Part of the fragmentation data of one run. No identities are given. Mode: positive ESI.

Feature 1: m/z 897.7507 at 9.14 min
mz_array = [109.097, 146.987, 184.077, 321.237, 506.271, 577.517, 599.508, 601.517, 615.474, 641.446, 641.513, 721.487, 780.575, 830.558, 893.717, 895.679, 895.740, 897.754];
intensity_array = [4, 13, 32, 15, 3, 5, 4, 6, 14, 4, 6, 4, 5, 4, 4, 7, 15, 100];

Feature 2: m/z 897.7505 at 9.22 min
mz_array = [146.984, 184.077, 305.986, 321.237, 322.242, 575.501, 577.505, 597.487, 615.423, 615.502, 641.509, 647.508, 830.550, 894.694, 894.737, 895.626, 895.729, 897.753];
intensity_array = [3, 17, 4, 10, 4, 3, 4, 4, 3, 6, 13, 4, 4, 4, 3, 3, 13, 100];

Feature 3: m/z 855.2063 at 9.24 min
mz_array = [167.062, 184.075, 185.079, 223.065, 286.015, 299.062, 300.063, 355.071, 356.072, 357.072, 359.025, 360.026, 361.027, 371.095, 372.106, 373.086, 431.091, 855.207];
intensity_array = [1, 22, 2, 1, 1, 3, 2, 5, 3, 3, 3, 2, 2, 1, 1, 1, 1, 100];

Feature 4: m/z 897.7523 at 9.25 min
mz_array = [146.983, 184.075, 321.237, 322.250, 355.078, 356.071, 357.059, 359.031, 577.521, 599.495, 615.508, 641.505, 642.514, 780.559, 830.555, 894.724, 895.741, 897.751];
intensity_array = [6, 11, 16, 4, 5, 3, 4, 4, 4, 6, 11, 11, 3, 4, 3, 5, 14, 100];

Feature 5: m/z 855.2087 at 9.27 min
mz_array = [146.982, 184.074, 185.076, 223.067, 225.058, 285.018, 286.010, 299.060, 301.057, 355.071, 356.070, 357.069, 359.026, 360.027, 361.017, 371.098, 373.091, 855.208];
intensity_array = [2, 15, 2, 2, 1, 2, 2, 5, 2, 6, 5, 4, 4, 2, 2, 2, 2, 100];

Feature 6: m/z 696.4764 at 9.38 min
mz_array = [184.068, 225.108, 560.238, 560.421, 560.497, 561.417, 561.506, 562.500, 563.460, 693.495];
intensity_array = [3, 3, 3, 14, 100, 6, 40, 9, 3, 5];

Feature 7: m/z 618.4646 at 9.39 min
mz_array = [246.921, 289.950, 331.953, 333.954, 351.965, 393.967, 413.973, 415.921, 415.977, 455.984, 477.946, 477.994, 478.986, 540.003, 557.994, 560.500, 561.444, 561.489];
intensity_array = [17, 17, 23, 18, 20, 24, 37, 17, 17, 22, 18, 38, 19, 63, 29, 100, 23, 83];

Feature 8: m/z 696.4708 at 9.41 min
mz_array = [156.992, 207.102, 560.356, 560.499, 561.373, 561.502, 562.471, 562.523, 599.524];
intensity_array = [6, 6, 7, 100, 8, 59, 6, 13, 6];

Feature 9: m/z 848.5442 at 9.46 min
mz_array = [146.984, 164.993, 184.073, 575.510, 576.495, 577.532, 597.484, 598.487, 599.498, 721.473, 722.473, 723.490, 724.518, 780.556, 781.543, 782.565, 846.587, 846.646];
intensity_array = [100, 13, 25, 30, 14, 15, 61, 31, 26, 70, 25, 19, 11, 92, 42, 55, 12, 24];

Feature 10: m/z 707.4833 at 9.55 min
mz_array = [117.076, 133.106, 184.077, 223.163, 303.239, 569.292, 639.287, 639.345, 639.500, 640.491, 641.502, 703.540, 705.521];
intensity_array = [5, 5, 10, 5, 5, 4, 5, 6, 100, 36, 15, 5, 5];

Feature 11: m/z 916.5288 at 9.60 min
mz_array = [146.951, 146.986, 575.492, 597.493, 598.476, 599.440, 721.480, 722.429, 722.481, 723.477, 724.506, 780.560, 781.455, 781.549, 782.519, 782.558, 783.565, 914.764];
intensity_array = [9, 56, 13, 32, 19, 8, 33, 12, 18, 10, 7, 100, 7, 34, 19, 32, 10, 8];

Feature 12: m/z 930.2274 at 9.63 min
mz_array = [184.078, 299.064, 300.063, 301.062, 355.067, 356.073, 357.066, 359.024, 359.061, 360.029, 361.024, 371.094, 372.097, 373.096, 374.087, 375.061, 431.087, 930.227];
intensity_array = [4, 5, 5, 4, 9, 6, 8, 4, 3, 4, 6, 3, 3, 5, 3, 2, 3, 100];

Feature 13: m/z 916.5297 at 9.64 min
mz_array = [146.983, 226.948, 227.959, 575.504, 576.510, 597.423, 597.486, 598.490, 599.497, 721.481, 722.452, 722.497, 723.502, 780.461, 780.555, 781.553, 782.566, 783.550];
intensity_array = [53, 12, 9, 23, 10, 13, 51, 27, 17, 57, 19, 19, 16, 21, 100, 43, 59, 17];

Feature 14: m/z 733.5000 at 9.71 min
mz_array = [98.989, 142.034, 184.040, 184.075, 186.080, 226.947, 249.067, 294.944, 333.723, 663.403, 665.513, 666.515, 667.484];
intensity_array = [8, 5, 7, 100, 4, 10, 4, 5, 4, 5, 78, 15, 7];

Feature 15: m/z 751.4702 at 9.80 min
mz_array = [146.987, 152.159, 158.970, 164.152, 184.072, 550.447, 615.374, 615.489, 616.402, 616.506, 617.426, 617.507, 618.514, 664.467, 685.447, 686.425, 686.491, 694.531];
intensity_array = [6, 5, 5, 4, 14, 4, 11, 100, 9, 42, 5, 7, 4, 4, 12, 4, 4, 4];

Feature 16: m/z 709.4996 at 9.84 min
mz_array = [325.208, 327.223, 328.234, 495.255, 551.323, 607.398, 608.387, 639.491, 641.278, 641.363, 641.508, 642.398, 642.512, 643.470, 643.522, 663.465, 664.450, 706.564];
intensity_array = [3, 3, 1, 3, 5, 1, 2, 2, 3, 4, 100, 4, 35, 4, 11, 2, 1, 1];

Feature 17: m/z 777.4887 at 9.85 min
mz_array = [146.985, 158.967, 164.994, 184.075, 465.229, 524.314, 575.500, 576.451, 576.511, 597.485, 598.497, 641.379, 641.510, 642.515, 643.524, 721.470, 722.433, 722.484];
intensity_array = [100, 4, 6, 34, 9, 4, 37, 6, 10, 63, 23, 8, 89, 30, 9, 37, 6, 14];

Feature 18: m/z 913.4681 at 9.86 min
mz_array = [146.985, 158.968, 226.949, 294.887, 294.939, 575.471, 597.454, 597.478, 598.483, 641.502, 721.414, 721.491, 722.481, 780.430, 780.550, 781.565, 782.580, 910.640];
intensity_array = [46, 40, 100, 9, 17, 11, 21, 20, 12, 12, 12, 28, 11, 11, 58, 23, 12, 9];

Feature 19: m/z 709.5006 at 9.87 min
mz_array = [167.072, 255.217, 303.229, 327.208, 380.202, 495.241, 495.286, 496.285, 551.321, 552.224, 607.407, 641.417, 641.511, 642.392, 642.432, 642.521, 643.524, 644.493];
intensity_array = [4, 4, 4, 5, 4, 4, 10, 5, 6, 5, 9, 15, 100, 8, 14, 65, 25, 5];

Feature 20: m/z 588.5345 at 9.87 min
mz_array = [158.956, 588.532];
intensity_array = [5, 100];

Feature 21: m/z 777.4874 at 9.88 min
mz_array = [146.951, 146.984, 164.998, 184.075, 465.237, 575.505, 576.506, 597.390, 597.482, 598.414, 598.450, 598.497, 641.521, 642.519, 643.479, 721.348, 721.479, 722.475];
intensity_array = [7, 100, 6, 46, 8, 34, 11, 5, 70, 6, 6, 20, 28, 15, 4, 6, 42, 13];

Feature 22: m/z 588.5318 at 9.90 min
mz_array = [113.068, 134.029, 167.068, 207.086, 586.514, 588.527];
intensity_array = [5, 5, 5, 5, 5, 100];

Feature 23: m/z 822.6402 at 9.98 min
mz_array = [146.984, 184.077, 241.081, 252.262, 264.267, 282.289, 484.343, 573.481, 588.516, 628.549, 628.613, 641.501, 643.471, 685.406, 697.477, 808.680, 820.582, 822.636];
intensity_array = [5, 14, 4, 8, 14, 6, 3, 4, 3, 4, 5, 3, 9, 5, 3, 4, 4, 100];

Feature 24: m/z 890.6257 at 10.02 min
mz_array = [216.923, 218.919, 226.948, 317.193, 319.221, 577.497, 685.425, 697.422, 809.492, 822.640, 823.438, 823.503, 823.631, 824.495, 824.646, 825.653, 826.596, 888.539];
intensity_array = [5, 4, 5, 5, 6, 4, 6, 4, 4, 100, 4, 6, 54, 5, 32, 7, 4, 5];

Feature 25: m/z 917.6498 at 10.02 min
mz_array = [146.984, 575.501, 597.422, 597.485, 721.477, 722.477, 723.496, 780.451, 780.544, 781.455, 781.555, 782.560, 783.567, 784.559, 848.525, 848.652, 849.661, 850.659];
intensity_array = [59, 17, 10, 34, 32, 14, 21, 18, 67, 10, 28, 26, 11, 11, 13, 100, 48, 15];

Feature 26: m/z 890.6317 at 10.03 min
mz_array = [146.987, 158.965, 216.906, 226.949, 235.134, 575.493, 577.530, 613.479, 756.544, 822.380, 822.505, 822.635, 823.474, 823.642, 824.560, 824.647, 825.620, 825.659];
intensity_array = [5, 6, 5, 9, 4, 5, 4, 4, 4, 4, 17, 100, 5, 70, 5, 20, 5, 9];

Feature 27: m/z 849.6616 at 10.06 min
mz_array = [146.984, 164.992, 184.077, 575.505, 577.514, 597.483, 598.483, 599.502, 721.471, 722.470, 723.475, 724.506, 780.464, 780.550, 781.546, 782.549, 783.569, 849.661];
intensity_array = [100, 10, 16, 24, 8, 38, 20, 16, 60, 27, 15, 10, 18, 92, 31, 38, 18, 97];

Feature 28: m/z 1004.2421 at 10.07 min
mz_array = [226.962, 240.093, 299.064, 300.061, 301.060, 355.041, 355.069, 356.067, 357.063, 358.054, 360.036, 361.022, 371.103, 430.079, 431.090, 780.527, 805.559, 1004.237];
intensity_array = [7, 7, 22, 7, 8, 9, 9, 20, 23, 7, 8, 8, 11, 7, 7, 7, 7, 100];

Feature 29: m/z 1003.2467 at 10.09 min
mz_array = [223.065, 225.046, 285.009, 299.057, 355.068, 356.070, 357.064, 359.029, 360.005, 360.034, 361.027, 371.100, 372.097, 373.095, 429.082, 430.073, 431.085, 1003.248];
intensity_array = [7, 6, 9, 18, 29, 26, 11, 18, 8, 7, 11, 12, 8, 12, 9, 7, 8, 100];

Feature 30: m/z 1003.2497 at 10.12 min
mz_array = [223.076, 226.919, 226.954, 286.014, 299.064, 355.071, 356.067, 357.066, 358.064, 359.023, 360.042, 361.035, 372.117, 373.085, 430.091, 446.116, 780.557, 1003.244];
intensity_array = [11, 9, 25, 10, 21, 37, 19, 17, 10, 16, 11, 15, 11, 14, 16, 12, 10, 100];

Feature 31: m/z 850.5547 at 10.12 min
mz_array = [146.983, 147.987, 184.073, 465.218, 575.493, 576.518, 597.484, 598.486, 599.489, 599.508, 721.482, 722.467, 723.494, 780.552, 781.554, 782.569, 783.557, 848.657];
intensity_array = [100, 14, 21, 11, 30, 12, 64, 24, 31, 32, 52, 28, 30, 89, 50, 42, 24, 90];

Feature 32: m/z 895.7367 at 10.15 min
mz_array = [109.105, 146.986, 158.971, 226.950, 319.220, 320.230, 321.243, 322.251, 613.479, 639.500, 640.497, 641.508, 823.650, 824.654, 830.547, 832.671, 893.702, 895.738];
intensity_array = [5, 8, 5, 5, 25, 10, 11, 5, 12, 9, 5, 8, 13, 10, 6, 8, 7, 100];

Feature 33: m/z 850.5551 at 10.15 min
mz_array = [146.986, 184.077, 575.485, 576.502, 577.528, 597.483, 598.486, 599.449, 599.500, 600.495, 721.475, 722.469, 723.477, 780.550, 781.564, 782.567, 783.556, 848.657];
intensity_array = [100, 16, 15, 19, 13, 65, 34, 13, 35, 14, 53, 20, 32, 79, 45, 52, 19, 76];

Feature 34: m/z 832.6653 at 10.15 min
mz_array = [146.988, 167.988, 184.076, 282.285, 506.262, 627.532, 645.483, 647.497, 648.503, 649.523, 650.504, 694.519, 763.506, 771.490, 772.510, 773.483, 830.566, 832.665];
intensity_array = [15, 3, 20, 5, 3, 3, 6, 13, 6, 6, 4, 4, 5, 3, 6, 4, 5, 100];

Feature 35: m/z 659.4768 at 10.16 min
mz_array = [588.544, 589.526, 591.363, 591.491, 592.503, 593.512, 631.472, 657.515, 657.627];
intensity_array = [5, 7, 6, 100, 44, 11, 6, 7, 5];

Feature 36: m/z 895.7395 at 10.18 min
mz_array = [158.962, 319.228, 320.218, 321.237, 599.495, 613.469, 615.504, 639.494, 640.429, 640.493, 642.524, 643.475, 771.491, 824.656, 826.555, 832.623, 832.667, 895.733];
intensity_array = [7, 26, 7, 11, 6, 7, 6, 8, 5, 12, 5, 7, 8, 11, 6, 7, 15, 100];

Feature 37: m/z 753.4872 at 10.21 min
mz_array = [146.983, 158.969, 159.961, 164.995, 184.073, 239.080, 551.491, 569.436, 570.509, 615.498, 617.510, 618.507, 619.506, 684.577];
intensity_array = [10, 5, 4, 5, 38, 4, 5, 4, 6, 5, 100, 49, 11, 4];

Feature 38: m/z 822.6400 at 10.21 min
mz_array = [141.138, 158.964, 159.979, 167.967, 184.070, 204.061, 225.050, 226.955, 425.268, 573.437, 617.445, 617.504, 618.502, 636.496, 643.449, 756.558, 767.475, 822.636];
intensity_array = [5, 33, 6, 5, 20, 7, 5, 23, 5, 6, 12, 20, 10, 6, 10, 11, 6, 100];

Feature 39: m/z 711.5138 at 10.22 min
mz_array = [327.217, 641.513, 643.109, 643.348, 643.387, 643.524, 644.530, 645.531, 646.529, 667.500, 709.129];
intensity_array = [4, 6, 2, 2, 3, 100, 34, 12, 2, 2, 2];

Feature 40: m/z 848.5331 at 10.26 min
mz_array = [146.983, 158.964, 226.952, 575.505, 576.506, 597.435, 597.483, 598.491, 643.530, 721.474, 722.485, 723.498, 780.440, 780.546, 781.503, 781.554, 782.517, 782.566];
intensity_array = [100, 33, 26, 17, 14, 15, 49, 31, 31, 54, 20, 28, 15, 67, 17, 26, 17, 21];

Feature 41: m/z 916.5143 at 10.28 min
mz_array = [146.987, 158.966, 226.891, 226.952, 294.941, 575.453, 575.505, 597.490, 599.510, 721.478, 722.481, 723.497, 780.561, 781.552, 782.498, 782.570, 783.565, 848.687];
intensity_array = [36, 11, 11, 100, 13, 11, 14, 35, 14, 33, 13, 19, 63, 27, 17, 36, 17, 11];

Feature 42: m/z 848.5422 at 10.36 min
mz_array = [146.985, 158.961, 226.953, 441.249, 575.468, 575.510, 597.490, 598.481, 599.506, 643.517, 721.488, 722.486, 723.499, 780.464, 780.548, 781.568, 782.574, 783.559];
intensity_array = [100, 45, 29, 14, 17, 40, 81, 14, 28, 22, 65, 30, 23, 14, 99, 35, 49, 19];

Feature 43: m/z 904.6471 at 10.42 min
mz_array = [216.922, 226.933, 243.942, 345.166, 721.484, 780.548, 781.560, 782.531, 782.575, 836.661, 837.483, 837.536, 837.578, 837.659, 838.613, 838.685, 839.594, 839.658];
intensity_array = [14, 5, 7, 5, 8, 8, 7, 5, 6, 100, 6, 10, 8, 52, 5, 13, 6, 5];

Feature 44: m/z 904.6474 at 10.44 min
mz_array = [146.991, 158.968, 226.954, 294.938, 362.925, 669.549, 721.490, 782.559, 833.702, 836.538, 836.664, 837.518, 837.596, 837.662, 838.529, 838.583, 838.672, 839.682];
intensity_array = [8, 5, 12, 7, 12, 5, 8, 6, 6, 16, 100, 16, 16, 50, 5, 9, 12, 7];

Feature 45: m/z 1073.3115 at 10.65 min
mz_array = [223.067, 226.953, 285.007, 299.062, 300.058, 355.066, 356.072, 357.064, 359.032, 371.064, 371.102, 372.093, 373.051, 373.086, 429.082, 431.089, 445.124, 781.555];
intensity_array = [19, 14, 12, 39, 19, 100, 17, 11, 18, 16, 45, 14, 12, 32, 22, 11, 16, 10];

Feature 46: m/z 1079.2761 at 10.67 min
mz_array = [167.043, 226.955, 294.943, 299.054, 355.067, 356.059, 357.063, 358.063, 359.027, 372.097, 373.100, 431.059, 745.495, 782.557, 807.591, 1077.148, 1077.276, 1079.270];
intensity_array = [8, 17, 10, 12, 13, 18, 29, 16, 8, 11, 13, 10, 11, 8, 9, 15, 82, 100];

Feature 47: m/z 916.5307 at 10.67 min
mz_array = [146.985, 164.997, 226.958, 575.501, 597.474, 598.474, 599.444, 599.499, 721.473, 722.482, 723.487, 724.479, 780.441, 780.555, 781.560, 782.519, 782.562, 783.575];
intensity_array = [61, 13, 15, 14, 34, 11, 10, 6, 34, 11, 23, 8, 8, 100, 33, 20, 27, 14];

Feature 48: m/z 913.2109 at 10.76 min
mz_array = [146.984, 167.055, 226.952, 239.095, 301.055, 355.065, 357.064, 358.063, 359.018, 361.028, 430.085, 431.068, 597.483, 721.476, 780.547, 911.079, 911.212, 913.202];
intensity_array = [24, 14, 14, 13, 17, 15, 18, 12, 13, 21, 14, 16, 21, 20, 37, 12, 100, 65];

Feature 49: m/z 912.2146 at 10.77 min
mz_array = [167.057, 225.045, 239.094, 240.092, 299.061, 301.062, 355.063, 356.070, 357.066, 359.022, 360.024, 361.019, 429.089, 430.085, 431.091, 432.078, 780.551, 912.214];
intensity_array = [19, 16, 38, 21, 24, 16, 30, 29, 31, 22, 20, 19, 14, 23, 24, 13, 19, 100];

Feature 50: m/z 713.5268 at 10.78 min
mz_array = [306.976, 329.221, 374.231, 643.379, 643.509, 645.539, 646.311, 646.550, 647.542, 692.561];
intensity_array = [4, 5, 4, 3, 9, 100, 3, 39, 11, 3];

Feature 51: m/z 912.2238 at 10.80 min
mz_array = [167.059, 239.096, 240.093, 241.094, 299.063, 300.065, 301.060, 355.068, 356.074, 357.066, 359.026, 360.031, 361.024, 429.088, 430.089, 431.084, 780.539, 912.221];
intensity_array = [19, 38, 14, 17, 17, 10, 17, 18, 17, 23, 16, 14, 16, 14, 12, 12, 12, 100];

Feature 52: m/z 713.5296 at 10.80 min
mz_array = [363.258, 643.515, 644.548, 645.414, 645.539, 646.545, 647.541, 648.560, 710.600, 711.147];
intensity_array = [4, 11, 5, 4, 100, 50, 11, 5, 4, 4];

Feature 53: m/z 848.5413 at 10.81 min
mz_array = [146.986, 158.968, 226.954, 575.491, 576.497, 577.512, 597.479, 598.497, 599.511, 645.543, 721.478, 722.489, 723.490, 780.555, 781.548, 782.490, 782.567, 783.570];
intensity_array = [95, 29, 22, 14, 15, 19, 48, 19, 30, 24, 81, 14, 29, 100, 31, 14, 38, 17];

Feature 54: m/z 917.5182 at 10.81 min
mz_array = [146.975, 158.968, 226.955, 294.940, 577.517, 597.493, 599.507, 721.477, 722.482, 723.495, 780.549, 781.565, 782.561, 850.682, 851.668, 913.220, 914.224, 915.220];
intensity_array = [24, 35, 99, 24, 21, 30, 21, 37, 23, 27, 71, 50, 41, 42, 21, 88, 100, 77];

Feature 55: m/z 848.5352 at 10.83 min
mz_array = [146.985, 158.967, 226.948, 575.505, 597.483, 598.489, 599.504, 645.542, 646.544, 721.475, 722.487, 723.502, 780.424, 780.553, 781.542, 782.566, 783.543, 783.573];
intensity_array = [100, 23, 15, 22, 87, 24, 29, 20, 9, 51, 16, 28, 10, 91, 48, 47, 14, 16];

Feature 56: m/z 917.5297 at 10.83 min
mz_array = [146.983, 158.965, 226.955, 597.477, 598.489, 721.403, 721.481, 722.470, 780.552, 781.558, 782.554, 850.682, 851.684, 913.139, 913.210, 914.101, 914.210, 915.221];
intensity_array = [33, 20, 79, 23, 17, 17, 33, 15, 53, 32, 39, 64, 21, 16, 72, 20, 81, 100];

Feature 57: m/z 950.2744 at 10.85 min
mz_array = [167.056, 225.041, 239.098, 240.096, 285.012, 299.056, 300.066, 355.067, 356.068, 357.065, 359.030, 360.026, 429.083, 430.088, 431.083, 432.079, 597.481, 780.534];
intensity_array = [34, 29, 82, 21, 22, 60, 29, 94, 30, 17, 100, 35, 54, 35, 20, 18, 19, 24];

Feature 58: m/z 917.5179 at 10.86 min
mz_array = [146.985, 158.965, 226.952, 597.486, 598.491, 599.493, 721.478, 722.472, 723.493, 780.550, 781.559, 782.566, 850.673, 851.613, 851.672, 913.212, 914.210, 915.220];
intensity_array = [53, 19, 46, 37, 14, 22, 32, 21, 15, 78, 46, 38, 55, 17, 39, 68, 100, 65];

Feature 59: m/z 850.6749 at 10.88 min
mz_array = [146.984, 226.950, 575.495, 576.506, 597.479, 598.485, 599.498, 645.541, 721.471, 722.466, 723.487, 724.503, 780.557, 781.520, 781.553, 782.554, 783.558, 850.674];
intensity_array = [59, 8, 13, 13, 21, 11, 12, 6, 38, 12, 14, 7, 52, 14, 17, 22, 11, 100];

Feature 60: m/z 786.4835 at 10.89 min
mz_array = [120.968, 146.984, 164.003, 164.999, 184.074, 226.955, 265.258, 577.517, 599.494, 600.490, 645.405, 645.480, 646.558, 723.490, 724.481, 782.570, 783.555, 786.477];
intensity_array = [10, 77, 13, 9, 100, 7, 7, 7, 26, 22, 7, 17, 7, 8, 15, 15, 12, 6];

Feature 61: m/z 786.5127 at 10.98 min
mz_array = [125.005, 146.983, 164.014, 184.076, 185.073, 577.486, 577.522, 578.520, 599.491, 645.489, 646.458, 646.506, 646.558, 647.525, 723.471, 723.515, 782.568, 783.585];
intensity_array = [8, 59, 28, 100, 11, 9, 11, 9, 22, 17, 9, 11, 10, 10, 8, 8, 11, 22];

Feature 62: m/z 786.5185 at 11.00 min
mz_array = [120.973, 146.985, 164.993, 184.075, 185.075, 577.528, 578.515, 599.467, 599.503, 600.508, 601.525, 645.494, 646.480, 646.534, 723.430, 743.451, 782.553, 783.589];
intensity_array = [13, 40, 10, 100, 12, 8, 20, 9, 14, 17, 8, 16, 8, 8, 9, 7, 15, 12];

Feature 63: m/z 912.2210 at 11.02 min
mz_array = [167.059, 225.045, 227.048, 239.098, 241.092, 299.058, 301.062, 355.071, 356.071, 357.068, 358.069, 359.028, 361.023, 431.083, 597.488, 721.478, 780.559, 912.227];
intensity_array = [32, 36, 31, 56, 29, 24, 32, 32, 44, 32, 30, 40, 25, 41, 25, 44, 60, 100];

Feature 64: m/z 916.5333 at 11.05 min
mz_array = [146.987, 226.955, 597.485, 598.484, 721.479, 722.454, 722.494, 723.490, 780.468, 780.563, 781.555, 782.571, 783.594, 850.682, 851.670, 912.228, 913.224, 914.223];
intensity_array = [100, 37, 46, 17, 47, 16, 21, 26, 20, 73, 39, 41, 16, 79, 20, 18, 31, 28];

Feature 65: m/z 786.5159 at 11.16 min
mz_array = [120.971, 146.985, 164.011, 184.076, 185.076, 226.950, 415.214, 578.520, 579.517, 599.489, 600.483, 645.488, 646.480, 723.490, 724.503, 743.449, 782.577, 783.575];
intensity_array = [14, 100, 27, 92, 10, 22, 10, 16, 14, 21, 16, 23, 10, 14, 15, 10, 10, 13];

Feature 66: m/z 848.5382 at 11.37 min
mz_array = [137.140, 146.983, 164.995, 575.507, 577.507, 597.481, 598.487, 599.498, 721.392, 721.471, 722.487, 723.428, 723.496, 724.505, 780.555, 781.566, 782.571, 783.580];
intensity_array = [9, 100, 9, 23, 11, 43, 19, 15, 8, 46, 14, 9, 35, 9, 75, 35, 34, 12];

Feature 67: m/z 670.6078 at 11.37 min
mz_array = [115.969, 670.609];
intensity_array = [4, 100];

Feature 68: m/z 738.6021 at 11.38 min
mz_array = [120.962, 137.055, 184.078, 227.947, 367.214, 667.210, 670.412, 670.610, 671.499, 671.610, 672.371, 672.592, 672.624, 674.615, 680.411];
intensity_array = [6, 4, 12, 5, 4, 4, 5, 100, 8, 59, 4, 10, 13, 8, 4];

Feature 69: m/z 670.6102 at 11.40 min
mz_array = [164.921, 226.945, 232.088, 270.988, 379.194, 465.227, 670.605];
intensity_array = [2, 3, 2, 3, 2, 3, 100];

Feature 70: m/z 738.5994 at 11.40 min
mz_array = [135.007, 158.969, 175.954, 184.075, 226.956, 367.250, 368.260, 599.510, 670.372, 670.444, 670.611, 671.464, 671.614, 672.564, 672.620, 673.619, 674.599, 735.438];
intensity_array = [3, 2, 2, 6, 2, 3, 3, 2, 3, 4, 100, 2, 55, 4, 12, 2, 4, 3];

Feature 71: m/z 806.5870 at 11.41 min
mz_array = [95.093, 124.998, 146.983, 184.075, 313.274, 599.492, 601.506, 621.493, 623.492, 670.479, 670.607, 671.612, 672.539, 672.624, 674.578, 674.610, 745.480, 804.544];
intensity_array = [5, 5, 21, 57, 4, 5, 5, 18, 6, 7, 100, 59, 4, 10, 5, 6, 7, 11];

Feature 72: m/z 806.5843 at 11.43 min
mz_array = [146.985, 184.037, 184.077, 599.491, 600.498, 621.492, 622.490, 623.499, 624.526, 624.567, 670.607, 671.612, 672.594, 674.608, 745.475, 747.450, 804.525, 804.576];
intensity_array = [19, 7, 40, 6, 5, 15, 6, 4, 3, 4, 100, 39, 7, 7, 12, 4, 8, 4];

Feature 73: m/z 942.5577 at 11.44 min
mz_array = [158.964, 225.038, 226.952, 294.930, 337.209, 399.116, 419.203, 621.461, 650.429, 670.477, 670.610, 671.588, 671.628, 781.590, 804.541, 805.568, 806.596, 808.486];
intensity_array = [26, 5, 100, 16, 4, 4, 5, 5, 5, 5, 25, 7, 9, 5, 5, 4, 7, 5];

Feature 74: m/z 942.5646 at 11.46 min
mz_array = [146.986, 158.965, 226.952, 227.955, 294.941, 295.947, 306.980, 621.484, 622.497, 670.507, 670.618, 671.567, 671.639, 804.501, 804.549, 808.494, 870.722];
intensity_array = [5, 37, 100, 6, 15, 6, 6, 7, 9, 7, 13, 8, 7, 8, 8, 13, 5];

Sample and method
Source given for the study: animalia
MS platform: maXis
Preparation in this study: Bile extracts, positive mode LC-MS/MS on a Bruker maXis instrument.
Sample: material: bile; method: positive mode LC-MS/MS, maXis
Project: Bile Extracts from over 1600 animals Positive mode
